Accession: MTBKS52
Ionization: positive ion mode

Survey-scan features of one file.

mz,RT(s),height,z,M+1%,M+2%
577.275,659,1.7e1,-,-,-
115.967,660,2.0e1,-,-,-
117.964,660,1.3e1,-,-,-
469.244,660,2.9e1,-,-,-
186.972,660,2.6e1,-,-,-
111.524,661,2.8e1,-,-,-
307.204,661,9.1e0,-,-,-
158.964,662,3.6e1,1,20,-
100.512,662,2.9e1,-,-,-
559.185,662,2.2e1,-,-,-
143.965,662,1.8e1,-,-,-
158.005,662,9.1e0,-,-,-
355.299,664,8.1e0,-,-,-
494.335,664,1.7e1,-,-,-
635.204,665,3.0e1,-,-,-
140.995,665,1.4e1,-,-,-
561.282,666,3.2e1,-,-,-
186.970,666,2.1e1,-,-,-
596.328,667,2.3e1,-,-,-
410.200,667,1.0e1,-,-,-
480.313,667,2.6e1,-,-,-
635.216,668,5.5e1,-,-,-
580.301,668,5.1e1,-,-,-
278.228,668,3.9e1,-,-,-
506.263,668,1.8e1,-,-,-
453.260,668,1.0e1,-,-,-
334.258,668,4.7e1,-,-,-
561.272,668,3.2e1,-,-,-
488.267,668,1.5e1,-,-,-
165.993,668,1.1e1,-,-,-
639.200,668,1.0e1,-,-,-
542.335,669,2.4e1,-,-,-
155.000,669,2.1e1,-,-,-
335.262,669,2.0e1,-,-,-
619.272,669,2.0e1,-,-,-
559.179,669,1.4e1,-,-,-
111.522,669,1.9e1,-,-,-
201.013,669,1.7e1,-,-,-
368.161,669,1.0e1,-,-,-
480.320,670,2.1e1,-,-,-
523.318,670,4.5e1,-,-,-
112.521,671,1.2e1,-,-,-
580.306,671,4.0e1,-,-,-
636.213,672,1.4e1,-,-,-
622.290,672,1.0e1,-,-,-
633.211,672,3.5e1,-,-,-
186.968,672,2.2e1,-,-,-
155.006,672,2.0e1,-,-,-
102.092,672,9.1e0,-,-,-
546.789,672,8.8e0,-,-,-
115.970,673,2.3e1,-,-,-
494.335,673,1.6e1,-,-,-
158.009,673,9.1e0,-,-,-
201.010,673,1.5e1,-,-,-
184.989,674,2.6e1,-,-,-
560.384,674,2.0e1,-,-,-
701.390,674,1.3e1,-,-,-
130.973,674,1.7e1,-,-,-
563.175,675,1.3e1,-,-,-
101.080,675,1.3e1,-,-,-
291.199,675,1.0e1,-,-,-
101.508,675,9.1e0,-,-,-
300.987,675,1.4e1,-,-,-
469.135,675,1.4e1,-,-,-
241.210,675,9.1e0,-,-,-
483.327,675,8.1e0,-,-,-
527.246,676,4.1e1,-,-,-
354.277,676,2.5e1,-,-,-
1009.506,676,1.6e1,-,-,-
337.285,676,5.8e1,-,-,-
537.314,676,3.8e1,-,-,-
169.988,676,9.1e0,-,-,-
470.253,677,3.3e1,-,-,-
633.218,677,3.0e1,-,-,-
111.983,677,1.4e1,-,-,-
240.111,677,1.3e1,-,-,-
112.521,677,1.2e1,-,-,-
523.291,677,5.9e1,-,-,-
482.337,677,2.4e1,-,-,-
506.266,677,2.2e1,-,-,-
637.210,677,1.6e1,-,-,-
140.996,677,1.5e1,-,-,-
282.098,677,9.9e0,-,-,-
562.279,677,9.1e0,-,-,-
632.211,678,2.7e1,-,-,-
497.317,678,2.7e1,-,-,-
562.190,678,1.6e1,-,-,-
143.966,678,2.6e1,-,-,-
229.051,678,2.1e1,-,-,-
101.073,678,1.0e1,-,-,-
636.223,678,9.1e0,-,-,-
110.021,679,3.1e1,-,-,-
471.160,679,2.2e1,-,-,-
302.983,679,8.1e0,-,-,-
560.189,680,2.1e1,-,-,-
507.281,680,5.9e1,-,-,-
984.582,680,1.9e1,-,-,-
159.971,680,8.1e0,-,-,-
508.296,681,1.7e1,-,-,-
139.995,681,2.7e1,-,-,-
